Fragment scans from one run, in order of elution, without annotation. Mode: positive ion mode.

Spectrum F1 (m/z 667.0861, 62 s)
540.007 (13), 622.033 (100), 622.965 (5), 623.040 (17)

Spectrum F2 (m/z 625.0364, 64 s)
477.990 (6), 540.008 (14), 558.018 (4), 622.031 (100), 623.033 (26)

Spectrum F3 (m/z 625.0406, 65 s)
393.971 (4), 413.978 (4), 475.994 (5), 477.992 (7), 540.006 (15), 558.017 (4), 622.030 (100), 623.034 (25)

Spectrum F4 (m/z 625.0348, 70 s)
393.971 (5), 477.990 (8), 540.006 (18), 558.014 (5), 622.031 (100), 623.032 (28)

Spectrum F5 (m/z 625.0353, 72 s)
477.990 (5), 540.006 (14), 558.015 (4), 622.027 (100), 623.030 (26)

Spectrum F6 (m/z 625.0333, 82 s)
475.996 (5), 477.992 (7), 540.006 (13), 558.018 (4), 622.031 (100), 623.036 (27)

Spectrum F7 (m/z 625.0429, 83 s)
455.982 (4), 477.988 (8), 540.007 (18), 558.014 (5), 622.030 (100), 623.033 (27)

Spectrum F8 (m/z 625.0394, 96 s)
477.985 (6), 540.006 (13), 622.029 (100), 623.032 (29)

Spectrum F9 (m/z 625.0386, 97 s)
475.993 (4), 477.986 (6), 540.006 (15), 558.020 (5), 622.029 (100), 623.031 (33)

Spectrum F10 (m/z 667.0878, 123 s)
256.935 (6), 490.811 (5), 540.006 (10), 621.979 (9), 622.031 (100), 622.119 (5), 623.032 (11), 623.073 (11)

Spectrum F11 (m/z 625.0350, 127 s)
393.971 (4), 477.991 (6), 540.004 (17), 558.014 (5), 622.030 (100), 623.031 (24)

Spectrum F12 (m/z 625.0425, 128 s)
477.995 (6), 540.009 (14), 558.015 (6), 622.030 (100), 623.035 (26)

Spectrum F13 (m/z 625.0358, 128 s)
475.994 (4), 477.989 (6), 540.006 (13), 558.017 (5), 622.028 (100), 623.031 (25)

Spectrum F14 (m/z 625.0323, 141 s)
477.989 (6), 540.007 (17), 558.018 (5), 622.029 (100), 623.033 (27)

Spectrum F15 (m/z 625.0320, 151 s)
393.971 (5), 477.987 (7), 540.003 (14), 558.013 (5), 622.028 (100), 623.031 (26)

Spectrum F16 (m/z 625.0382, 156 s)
477.987 (5), 540.005 (15), 558.015 (5), 622.028 (100), 623.032 (22)

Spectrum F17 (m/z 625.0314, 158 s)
475.999 (4), 477.991 (5), 540.010 (15), 558.019 (5), 622.032 (100), 623.035 (29)

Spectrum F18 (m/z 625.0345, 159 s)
477.991 (7), 540.008 (18), 558.015 (6), 622.028 (100), 623.029 (26)

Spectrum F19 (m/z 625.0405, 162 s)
393.969 (4), 477.988 (4), 540.008 (14), 558.018 (4), 622.030 (100), 623.036 (25)

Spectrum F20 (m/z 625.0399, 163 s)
393.970 (4), 477.988 (5), 540.007 (16), 558.020 (5), 622.030 (100), 623.033 (27)

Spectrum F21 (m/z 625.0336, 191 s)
393.968 (5), 475.995 (4), 477.989 (6), 540.008 (16), 558.019 (7), 622.029 (100), 623.032 (30)

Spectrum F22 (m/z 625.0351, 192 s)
393.970 (4), 475.996 (4), 477.993 (5), 540.007 (19), 558.020 (7), 622.028 (100), 623.032 (26)

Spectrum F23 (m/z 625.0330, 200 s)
477.993 (5), 540.009 (16), 558.019 (6), 622.028 (100), 623.030 (24)

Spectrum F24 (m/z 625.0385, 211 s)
455.985 (5), 477.987 (6), 540.007 (14), 558.019 (5), 622.031 (100), 623.035 (27)

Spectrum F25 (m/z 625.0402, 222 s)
477.990 (6), 540.007 (15), 558.018 (6), 622.030 (100), 623.034 (30)

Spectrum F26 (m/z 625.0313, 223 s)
477.989 (7), 540.006 (14), 558.015 (5), 622.029 (100), 623.030 (29)

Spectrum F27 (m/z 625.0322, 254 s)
393.972 (4), 455.987 (4), 475.989 (5), 477.989 (8), 540.004 (17), 558.012 (5), 622.029 (100), 623.031 (27)

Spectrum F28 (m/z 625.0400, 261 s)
393.971 (4), 477.988 (6), 540.006 (14), 622.030 (100), 623.035 (33)

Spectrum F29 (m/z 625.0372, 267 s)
393.971 (4), 475.992 (5), 477.986 (8), 540.007 (21), 541.008 (4), 558.020 (6), 622.030 (100), 623.031 (30)

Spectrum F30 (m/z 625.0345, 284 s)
393.975 (4), 477.989 (6), 540.004 (15), 558.015 (5), 622.030 (100), 623.031 (30)

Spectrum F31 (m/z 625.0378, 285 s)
477.990 (7), 540.010 (12), 622.028 (100), 623.030 (23)

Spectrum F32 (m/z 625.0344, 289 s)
477.989 (6), 540.005 (15), 558.020 (6), 622.029 (100), 623.032 (29)

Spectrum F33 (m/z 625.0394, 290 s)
477.992 (4), 540.007 (13), 558.018 (5), 622.027 (100), 623.032 (24)

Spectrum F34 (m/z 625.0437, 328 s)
455.988 (4), 477.989 (7), 540.007 (15), 541.008 (5), 558.018 (6), 622.029 (100), 623.033 (20)

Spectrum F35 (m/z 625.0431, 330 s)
477.989 (6), 540.008 (13), 558.011 (5), 622.028 (100), 623.028 (32)

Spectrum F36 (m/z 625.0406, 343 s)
477.991 (5), 540.004 (18), 558.016 (6), 622.027 (100), 623.033 (30)

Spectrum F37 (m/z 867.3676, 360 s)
183.125 (6), 408.111 (4), 437.205 (7), 453.093 (8), 453.165 (100), 454.168 (26), 455.171 (12)

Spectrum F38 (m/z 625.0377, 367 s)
477.987 (6), 540.007 (13), 558.011 (5), 622.028 (100), 623.032 (23)

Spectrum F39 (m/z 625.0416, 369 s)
477.987 (5), 540.003 (14), 558.017 (5), 622.028 (100), 623.027 (25)

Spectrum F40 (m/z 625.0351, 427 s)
393.969 (6), 455.988 (4), 475.997 (5), 477.989 (7), 540.005 (18), 558.010 (4), 622.029 (100), 623.031 (31)

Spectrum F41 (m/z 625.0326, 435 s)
540.010 (13), 622.028 (100), 623.038 (25)

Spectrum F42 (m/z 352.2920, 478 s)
86.096 (10), 125.002 (16), 126.002 (5), 140.907 (7), 181.927 (6), 184.042 (7), 184.072 (100), 185.077 (8), 264.265 (47), 265.269 (18), 281.096 (6)

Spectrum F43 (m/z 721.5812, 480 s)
146.976 (8), 184.075 (100), 185.077 (6), 450.915 (4), 542.488 (13), 666.405 (4), 666.486 (15)

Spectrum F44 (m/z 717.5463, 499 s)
81.068 (6), 104.114 (5), 121.104 (5), 184.074 (100), 266.294 (15), 306.269 (10), 375.815 (5), 577.534 (8)

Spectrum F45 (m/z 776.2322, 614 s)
184.069 (12), 223.063 (34), 225.045 (19), 285.008 (21), 297.088 (15), 299.061 (51), 355.067 (100), 356.069 (37), 357.064 (27), 359.030 (37), 360.023 (23), 371.103 (20), 429.087 (25), 431.093 (12)

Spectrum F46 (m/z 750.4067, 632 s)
709.378 (100), 710.381 (33), 711.299 (5), 711.383 (45), 712.388 (11)

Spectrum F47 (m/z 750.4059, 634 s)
709.379 (100), 710.383 (49), 711.379 (46), 712.388 (15)

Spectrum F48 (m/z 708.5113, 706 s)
439.203 (9), 495.210 (7), 495.266 (88), 496.268 (40), 551.260 (9), 551.325 (93), 552.334 (47), 553.335 (8), 607.391 (100), 608.391 (34), 609.393 (10), 663.455 (45), 664.464 (26), 665.441 (9)

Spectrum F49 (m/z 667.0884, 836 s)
540.004 (11), 621.961 (8), 622.026 (100), 623.027 (13)

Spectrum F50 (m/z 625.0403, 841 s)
393.971 (4), 415.971 (4), 477.989 (8), 540.005 (16), 558.019 (5), 622.029 (100), 623.030 (31)

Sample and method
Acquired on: maXis
Study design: Antibiotic-treated mice were gavaged with individual bile acids (glycocholic, taurocholic, tyrosocholic, or a phenylalanocholic/leucocholic/tyrosocholic mix) or vehicle. Tissues and blood from many body sites were profiled by LC-MS to map bile acid distribution.
This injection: method: C18 reverse phase, ESI positive, maXis Impact HD; run type: blank
Title: Antibiotic Mice All Tissue
Tags: Antibiotics, Bile Acids, Mice tissue
